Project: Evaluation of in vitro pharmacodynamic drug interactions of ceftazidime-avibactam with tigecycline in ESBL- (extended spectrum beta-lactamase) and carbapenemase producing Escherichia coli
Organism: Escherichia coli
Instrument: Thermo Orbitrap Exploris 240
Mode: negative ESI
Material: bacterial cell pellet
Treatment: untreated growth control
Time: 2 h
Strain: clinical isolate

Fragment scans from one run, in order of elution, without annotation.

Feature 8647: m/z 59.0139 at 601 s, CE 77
m/z 59.0139=100.

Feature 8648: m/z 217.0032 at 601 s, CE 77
m/z 53.4599=5 | 59.0139=100 | 75.1289=6 | 82.5039=5 | 101.6399=4 | 115.3123=5 | 174.9922=26 | 217.0023=9.

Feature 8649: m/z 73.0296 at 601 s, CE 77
m/z 73.0296=100.

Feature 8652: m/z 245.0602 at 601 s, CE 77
m/z 60.5880=14 | 61.9886=63 | 68.2611=14 | 76.8678=14 | 116.5372=14 | 128.5701=15 | 160.0825=100.

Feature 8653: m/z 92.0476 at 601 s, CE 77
m/z 65.0147=19 | 66.0053=9 | 92.0476=100.

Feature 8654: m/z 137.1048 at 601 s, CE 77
m/z 89.4523=9 | 98.9482=9 | 137.1049=100.

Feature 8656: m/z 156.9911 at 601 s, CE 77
m/z 42.9471=4 | 59.0139=100 | 110.8798=4.

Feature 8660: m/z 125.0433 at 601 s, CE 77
m/z 46.9050=3 | 49.2641=3 | 59.0139=100 | 80.2973=3.

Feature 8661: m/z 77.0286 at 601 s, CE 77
m/z 69.9738=11 | 77.0287=100.

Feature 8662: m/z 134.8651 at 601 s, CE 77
m/z 49.9697=2 | 124.8549=2 | 134.8656=100.

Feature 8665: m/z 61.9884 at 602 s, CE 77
m/z 45.9935=7 | 61.9885=100.

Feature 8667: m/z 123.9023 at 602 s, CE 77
m/z 42.8387=6 | 48.6952=6 | 59.0140=16 | 90.5686=6 | 114.9299=6 | 123.9022=100.

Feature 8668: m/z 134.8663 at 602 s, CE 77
m/z 45.1852=3 | 51.4202=3 | 126.4319=3 | 128.0607=3 | 134.8656=100.

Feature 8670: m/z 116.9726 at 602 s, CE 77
m/z 48.2371=26 | 59.0139=35 | 99.9261=100.

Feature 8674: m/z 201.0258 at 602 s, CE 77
m/z 59.0139=100 | 113.8575=3 | 118.1026=3 | 157.0362=6 | 201.0260=9.

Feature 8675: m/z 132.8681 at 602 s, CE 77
m/z 82.1202=3 | 120.8878=3 | 132.8681=100.

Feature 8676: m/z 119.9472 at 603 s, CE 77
m/z 49.0622=7 | 61.9885=100.

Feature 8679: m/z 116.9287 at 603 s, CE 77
m/z 59.0142=11 | 67.2753=6 | 67.3355=6 | 88.8141=7 | 99.9260=26 | 116.9287=100.

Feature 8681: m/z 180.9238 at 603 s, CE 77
m/z 83.0253=100 | 112.9238=34 | 152.8906=24 | 162.1431=29 | 169.8857=25.

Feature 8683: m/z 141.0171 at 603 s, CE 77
m/z 59.0139=100.

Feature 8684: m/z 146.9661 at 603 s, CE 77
m/z 45.9935=4 | 61.9885=100.

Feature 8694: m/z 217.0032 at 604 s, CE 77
m/z 59.0139=100 | 65.0599=4 | 174.9925=35 | 217.0039=10.

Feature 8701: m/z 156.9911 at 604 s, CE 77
m/z 44.4744=4 | 54.7455=3 | 59.0139=100 | 76.6121=4.

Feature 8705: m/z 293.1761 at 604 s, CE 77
m/z 157.8335=9 | 220.1477=42 | 221.1548=100 | 236.1041=45 | 274.8804=12.

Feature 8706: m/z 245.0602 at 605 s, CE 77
m/z 61.9886=69 | 81.0350=11 | 94.9202=15 | 114.8706=12 | 160.0828=100.

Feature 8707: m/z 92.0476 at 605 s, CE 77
m/z 49.0659=14 | 65.0146=24 | 92.0476=100.

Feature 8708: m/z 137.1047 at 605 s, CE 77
m/z 42.9096=10 | 74.3603=12 | 77.3662=9 | 137.1047=100.

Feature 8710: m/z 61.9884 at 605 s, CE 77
m/z 45.9935=6 | 61.9885=100.

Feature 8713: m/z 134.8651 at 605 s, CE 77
m/z 47.5410=3 | 52.1160=3 | 120.5065=3 | 124.8587=2 | 134.8656=100.

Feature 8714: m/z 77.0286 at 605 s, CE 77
m/z 43.0105=10 | 55.2537=8 | 77.0286=100.
